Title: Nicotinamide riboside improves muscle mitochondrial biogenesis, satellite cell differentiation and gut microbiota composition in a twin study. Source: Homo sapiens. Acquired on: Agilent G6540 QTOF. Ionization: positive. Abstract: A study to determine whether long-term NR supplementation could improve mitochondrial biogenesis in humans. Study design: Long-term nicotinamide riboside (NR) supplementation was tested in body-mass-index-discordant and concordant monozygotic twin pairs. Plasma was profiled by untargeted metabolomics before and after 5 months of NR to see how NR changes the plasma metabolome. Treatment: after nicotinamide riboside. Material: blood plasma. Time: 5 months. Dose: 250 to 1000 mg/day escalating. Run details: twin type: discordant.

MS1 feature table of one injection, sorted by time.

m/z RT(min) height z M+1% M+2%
90.935 7.83 4.4e2 - - -
104.070 7.84 1.6e3 - - -
212.143 7.84 5.4e2 - - -
346.012 7.84 4.5e2 - - -
244.191 7.85 8.2e2 - - -
437.345 7.85 5.9e2 - - -
413.267 7.86 4.5e2 - - -
125.986 7.89 6.0e2 - - -
285.299 7.89 4.2e2 - - -
59.072 7.89 4.0e2 - - -
325.202 7.90 4.8e2 - - -
312.362 7.91 5.4e2 - - -
239.149 7.91 5.0e2 - - -
171.149 7.91 3.8e2 - - -
119.089 7.92 1.3e3 - - -
263.014 7.92 9.5e2 - - -
237.232 7.92 5.6e2 - - -
664.457 7.93 9.5e2 1 26 -
513.419 7.93 4.3e2 - - -
142.938 7.94 1.8e3 - - -
366.909 7.94 1.1e3 - - -
371.864 7.94 7.3e2 - - -
137.982 7.94 7.1e2 - - -
199.129 7.94 6.2e2 - - -
59.060 7.94 5.4e2 - - -
276.196 7.95 1.7e3 - - -
382.883 7.95 1.6e3 - - -
675.677 7.95 9.5e2 1 61 -
381.874 7.95 8.2e2 - - -
322.283 7.95 7.4e2 - - -
470.880 7.95 7.4e2 - - -
486.860 7.95 6.3e2 - - -
340.350 7.95 5.4e2 - - -
240.906 7.95 5.4e2 - - -
475.835 7.95 5.0e2 - - -
387.837 7.95 4.7e2 - - -
311.315 7.96 3.8e2 - - -
203.064 7.97 5.8e2 - - -
565.566 7.97 5.6e2 - - -
308.913 7.97 5.3e2 - - -
165.111 7.98 7.3e2 - - -
223.217 7.98 5.0e2 - - -
229.199 7.98 4.0e2 - - -
234.948 7.99 7.7e2 - - -
262.889 7.99 6.4e2 - - -
237.233 7.99 5.5e2 - - -
226.181 7.99 5.0e2 - - -
384.346 8.00 1.0e3 - - -
212.144 8.00 6.5e2 - - -
202.997 8.00 5.9e2 - - -
145.076 8.00 5.9e2 - - -
709.511 8.00 4.4e2 - - -
139.123 8.01 8.9e2 - - -
111.056 8.01 5.8e2 - - -
347.015 8.02 4.8e2 - - -
137.071 8.02 4.0e2 - - -
112.039 8.03 4.9e2 - - -
385.348 8.03 4.0e2 - - -
225.130 8.04 6.7e2 - - -
90.935 8.04 5.5e2 - - -
156.076 8.04 5.0e2 - - -
212.142 8.05 4.4e2 - - -
340.352 8.05 3.9e2 - - -
428.335 8.06 5.7e2 - - -
336.318 8.06 4.6e2 - - -
496.421 8.08 7.2e2 - - -
168.123 8.08 5.7e2 - - -
512.415 8.09 7.3e2 - - -
195.186 8.10 5.1e2 - - -
222.112 8.12 9.4e2 - - -
227.176 8.12 6.3e2 - - -
245.917 8.13 6.8e2 - - -
84.959 8.14 1.9e3 - - -
359.903 8.14 1.4e3 - - -
578.791 8.14 9.4e2 - - -
527.434 8.14 4.7e2 - - -
448.834 8.15 1.9e3 - - -
385.902 8.15 1.5e3 - - -
344.876 8.15 1.3e3 - - -
474.833 8.15 9.3e2 - - -
350.893 8.15 5.8e2 - - -
64.016 8.16 1.5e3 - - -
427.889 8.16 5.9e2 - - -
571.458 8.16 4.9e2 - - -
422.833 8.16 4.6e2 - - -
307.914 8.17 7.8e2 - - -
439.383 8.17 4.9e2 - - -
188.918 8.17 4.3e2 - - -
259.937 8.17 4.3e2 - - -
208.134 8.18 8.1e2 - - -
266.888 8.18 3.8e2 - - -
323.932 8.19 1.2e3 - - -
386.864 8.20 9.3e2 - - -
168.016 8.20 7.1e2 - - -
157.170 8.20 5.6e2 - - -
325.203 8.20 4.6e2 - - -
369.382 8.20 4.0e2 - - -
282.905 8.21 1.4e3 - - -
212.144 8.21 5.4e2 - - -
308.292 8.21 3.9e2 - - -
235.000 8.22 1.4e3 - - -
225.133 8.22 5.9e2 - - -
237.231 8.22 4.9e2 - - -
193.973 8.23 7.9e2 - - -
124.039 8.23 5.1e2 - - -
413.266 8.23 5.1e2 - - -
271.918 8.25 4.2e2 - - -
419.318 8.25 4.2e2 - - -
220.934 8.26 4.8e2 - - -
165.111 8.26 4.1e2 - - -
203.065 8.27 4.4e2 - - -
218.981 8.28 1.2e3 - - -
483.408 8.28 5.5e2 - - -
358.368 8.28 4.6e2 - - -
239.149 8.28 4.2e2 - - -
322.282 8.28 4.2e2 - - -
211.002 8.29 6.5e2 - - -
350.324 8.30 1.1e3 - - -
149.023 8.30 7.5e2 - - -
266.224 8.30 4.7e2 - - -
364.340 8.31 7.0e2 - - -
212.143 8.33 5.0e2 - - -
372.346 8.33 4.6e2 - - -
393.291 8.34 4.6e2 - - -
245.913 8.34 4.1e2 - - -
428.338 8.36 4.5e2 - - -
195.186 8.36 4.5e2 - - -
136.930 8.37 6.0e2 - - -
103.050 8.37 5.5e2 - - -
227.173 8.38 7.2e2 - - -
145.076 8.38 6.2e2 - - -
237.233 8.38 5.7e2 - - -
279.157 8.38 4.9e2 - - -
239.080 8.38 4.4e2 - - -
152.947 8.39 7.4e2 - - -
378.980 8.40 1.2e3 - - -
503.959 8.40 8.3e2 - - -
199.131 8.41 8.3e2 - - -
211.087 8.41 6.0e2 - - -
380.337 8.43 6.3e2 - - -
243.287 8.44 5.1e2 - - -
384.350 8.45 6.2e2 - - -
143.117 8.45 5.8e2 - - -
226.180 8.45 5.4e2 - - -
145.982 8.45 5.1e2 - - -
538.539 8.45 5.1e2 - - -
279.162 8.46 6.9e2 - - -
226.158 8.46 6.4e2 - - -
294.210 8.46 4.2e2 - - -
350.891 8.46 3.9e2 - - -
369.383 8.47 4.0e2 - - -
275.930 8.49 4.8e2 - - -
272.235 8.50 4.8e2 - - -
208.135 8.51 6.4e2 - - -
325.204 8.51 3.9e2 - - -
112.038 8.52 4.8e2 - - -
483.409 8.52 4.6e2 - - -
273.252 8.52 3.9e2 - - -
229.198 8.53 5.1e2 - - -
279.158 8.54 5.7e2 - - -
90.935 8.54 4.8e2 - - -
109.076 8.56 1.0e3 - - -
114.091 8.56 3.8e2 - - -
142.097 8.57 6.5e2 - - -
145.985 8.59 4.4e2 - - -
284.296 8.60 8.4e2 - - -
195.186 8.60 6.5e2 - - -
428.337 8.60 5.8e2 - - -
218.983 8.61 9.4e2 - - -
244.192 8.61 7.6e2 - - -
239.149 8.64 5.0e2 - - -
199.130 8.67 8.0e2 - - -
384.402 8.67 5.6e2 - - -
600.468 8.67 4.0e2 - - -
112.039 8.68 7.1e2 - - -
237.233 8.68 6.7e2 - - -
212.144 8.68 5.8e2 - - -
226.181 8.68 4.6e2 - - -
275.935 8.68 4.5e2 - - -
385.350 8.68 4.4e2 - - -
123.055 8.69 4.0e2 - - -
157.133 8.69 3.8e2 - - -
312.361 8.70 4.9e2 - - -
272.234 8.70 4.1e2 - - -
282.905 8.70 3.9e2 - - -
261.963 8.71 5.2e2 - - -
227.175 8.72 5.6e2 - - -
675.677 8.72 3.8e2 - - -
380.338 8.73 6.2e2 - - -
165.112 8.73 5.3e2 - - -
141.102 8.73 4.7e2 - - -
658.511 8.73 3.8e2 - - -
364.340 8.74 5.6e2 - - -
137.070 8.74 5.4e2 - - -
395.355 8.75 3.9e2 - - -
336.324 8.76 6.4e2 - - -
273.254 8.76 4.0e2 - - -
316.317 8.76 3.8e2 - - -
279.159 8.77 5.2e2 - - -
272.231 8.78 4.7e2 - - -
145.984 8.79 6.7e2 - - -
145.076 8.79 6.6e2 - - -
168.121 8.79 6.1e2 - - -
527.431 8.79 5.6e2 - - -
214.919 8.79 4.2e2 - - -
211.088 8.81 4.7e2 - - -
424.364 8.82 8.0e2 - - -
408.369 8.82 6.9e2 - - -
208.133 8.82 6.6e2 - - -
439.382 8.82 5.0e2 - - -
271.916 8.82 4.5e2 - - -
210.160 8.82 3.9e2 - - -
382.380 8.83 1.1e3 - - -
380.334 8.83 5.1e2 - - -
483.408 8.83 4.0e2 - - -
90.935 8.84 6.5e2 - - -
178.122 8.84 3.8e2 - - -
123.084 8.85 6.4e2 - - -
214.917 8.85 6.2e2 - - -
614.483 8.86 6.5e2 - - -
239.082 8.86 5.4e2 - - -
229.196 8.86 3.9e2 - - -
103.050 8.87 5.5e2 - - -
384.399 8.87 5.3e2 - - -
340.350 8.89 7.9e2 - - -
142.097 8.89 6.0e2 - - -
584.474 8.89 5.2e2 - - -
162.126 8.89 4.9e2 - - -
136.931 8.89 4.5e2 - - -
393.292 8.89 4.4e2 - - -
193.140 8.90 6.5e2 - - -
279.161 8.90 5.0e2 - - -
239.148 8.90 4.9e2 - - -
227.173 8.91 5.9e2 - - -
172.956 8.91 4.8e2 - - -
282.902 8.91 4.4e2 - - -
275.932 8.91 3.8e2 - - -
199.130 8.92 6.9e2 - - -
395.353 8.92 5.6e2 - - -
143.117 8.93 6.8e2 - - -
419.316 8.93 4.3e2 - - -
123.055 8.94 4.8e2 - - -
212.142 8.95 4.4e2 - - -
538.537 8.96 6.0e2 - - -
157.133 8.96 3.9e2 - - -
146.081 8.98 5.0e2 - - -
364.340 8.98 4.3e2 - - -
171.148 8.98 4.2e2 - - -
227.176 8.99 5.9e2 - - -
312.362 8.99 5.3e2 - - -
226.181 8.99 4.1e2 - - -
275.931 9.00 3.9e2 - - -
251.184 9.01 5.1e2 - - -
199.135 9.01 4.4e2 - - -
350.326 9.02 8.0e2 - - -
424.364 9.02 7.2e2 - - -
512.416 9.02 6.8e2 - - -
193.973 9.03 5.5e2 - - -
203.065 9.03 4.8e2 - - -
145.986 9.05 6.6e2 - - -
483.406 9.05 5.3e2 - - -
136.930 9.05 4.3e2 - - -
565.566 9.07 4.8e2 - - -
103.049 9.07 4.8e2 - - -
226.159 9.07 4.7e2 - - -
137.069 9.07 4.2e2 - - -
225.131 9.08 8.1e2 - - -
227.172 9.08 7.6e2 - - -
211.001 9.08 3.9e2 - - -
212.141 9.08 3.9e2 - - -
142.097 9.09 6.0e2 - - -
322.284 9.09 5.3e2 - - -
364.342 9.09 4.6e2 - - -
222.113 9.10 9.7e2 - - -
237.233 9.10 7.0e2 - - -
214.253 9.10 5.1e2 - - -
212.145 9.11 6.0e2 - - -
150.112 9.11 4.6e2 - - -
377.328 9.11 3.9e2 - - -
193.142 9.12 1.0e3 - - -
266.222 9.12 5.2e2 - - -
358.367 9.13 3.9e2 - - -
310.310 9.14 1.1e3 - - -
272.232 9.14 7.4e2 - - -
151.035 9.14 4.7e2 - - -
276.196 9.15 9.5e2 - - -
408.367 9.16 7.7e2 - - -
279.159 9.19 5.1e2 - - -
275.932 9.19 4.6e2 - - -
103.050 9.20 5.7e2 - - -
364.340 9.20 4.9e2 - - -
413.266 9.20 4.7e2 - - -
152.118 9.21 8.5e2 - - -
340.350 9.21 4.8e2 - - -
143.117 9.22 5.8e2 - - -
312.361 9.22 5.3e2 - - -
229.198 9.23 5.7e2 - - -
272.233 9.23 3.7e2 - - -
210.162 9.24 3.8e2 - - -
166.121 9.24 3.7e2 - - -
172.956 9.25 5.2e2 - - -
177.957 9.27 9.9e2 - - -
235.093 9.28 6.8e2 - - -
393.291 9.30 4.4e2 - - -
225.131 9.32 5.5e2 - - -
266.223 9.32 4.6e2 - - -
429.401 9.32 3.9e2 - - -
428.337 9.33 6.1e2 - - -
229.196 9.33 5.2e2 - - -
316.321 9.33 4.0e2 - - -
273.253 9.34 4.1e2 - - -
435.320 9.35 1.0e3 - - -
145.985 9.35 5.9e2 - - -
565.566 9.35 3.8e2 - - -
148.111 9.35 3.7e2 - - -
133.075 9.36 5.0e2 - - -
243.288 9.36 4.7e2 - - -
239.150 9.36 4.0e2 - - -
211.003 9.38 4.1e2 - - -
119.089 9.39 1.2e3 - - -
229.200 9.39 6.4e2 - - -
266.221 9.39 5.5e2 - - -
177.956 9.39 4.9e2 - - -
584.474 9.39 3.7e2 - - -
284.297 9.40 5.9e2 - - -
239.084 9.40 3.9e2 - - -
439.383 9.41 5.1e2 - - -
394.355 9.42 7.7e2 - - -
538.540 9.42 4.1e2 - - -
199.131 9.43 7.0e2 - - -
393.292 9.43 5.2e2 - - -
600.471 9.43 4.0e2 - - -
112.038 9.46 5.7e2 - - -
239.080 9.46 5.3e2 - - -
234.955 9.46 5.0e2 - - -
123.084 9.47 5.2e2 - - -
150.111 9.47 4.8e2 - - -
709.516 9.47 4.0e2 - - -
377.324 9.47 4.0e2 - - -
366.374 9.48 4.4e2 - - -
312.362 9.49 5.1e2 - - -
115.086 9.49 4.3e2 - - -
226.182 9.49 4.0e2 - - -
364.338 9.50 5.9e2 - - -
239.149 9.50 5.8e2 - - -
496.423 9.50 5.0e2 - - -
205.119 9.50 3.9e2 - - -
90.935 9.51 5.2e2 - - -
161.070 9.51 3.8e2 - - -
104.070 9.52 7.6e2 - - -
419.315 9.52 5.1e2 - - -
137.071 9.52 4.1e2 - - -
193.930 9.53 4.1e2 - - -
408.370 9.54 6.9e2 - - -
565.570 9.54 5.0e2 - - -
364.343 9.54 5.0e2 - - -
223.990 9.56 4.7e2 - - -
226.159 9.57 7.5e2 - - -
235.093 9.57 5.0e2 - - -
111.055 9.58 5.6e2 - - -
675.675 9.58 5.6e2 - - -
114.065 9.58 4.6e2 - - -
177.956 9.59 4.7e2 - - -
372.347 9.59 3.9e2 - - -
556.440 9.60 6.2e2 - - -
336.325 9.61 6.9e2 - - -
316.321 9.61 6.0e2 - - -
284.294 9.61 4.8e2 - - -
325.200 9.61 4.5e2 - - -
358.366 9.61 4.1e2 - - -
708.504 9.62 6.3e2 - - -
395.168 9.62 5.3e2 - - -
408.367 9.62 4.7e2 - - -
227.153 9.62 4.3e2 - - -
123.084 9.65 6.3e2 - - -
165.111 9.65 5.5e2 - - -
162.126 9.65 4.5e2 - - -
291.907 9.66 4.6e2 - - -
226.178 9.67 5.5e2 - - -
350.327 9.68 7.0e2 - - -
229.198 9.68 6.3e2 - - -
413.266 9.68 6.1e2 - - -
136.932 9.68 3.7e2 - - -
257.223 9.69 4.0e2 - - -
205.120 9.69 3.7e2 - - -
380.337 9.71 6.4e2 - - -
203.063 9.71 5.5e2 - - -
261.933 9.71 4.1e2 - - -
199.129 9.73 8.2e2 - - -
193.931 9.74 3.9e2 - - -
273.252 9.75 6.5e2 - - -
143.118 9.75 5.3e2 - - -
123.055 9.75 4.7e2 - - -
214.253 9.75 4.4e2 - - -
199.142 9.75 4.3e2 - - -
452.391 9.75 3.9e2 - - -
424.358 9.76 5.5e2 - - -
538.539 9.76 3.8e2 - - -
322.285 9.77 5.5e2 - - -
195.185 9.78 7.1e2 - - -
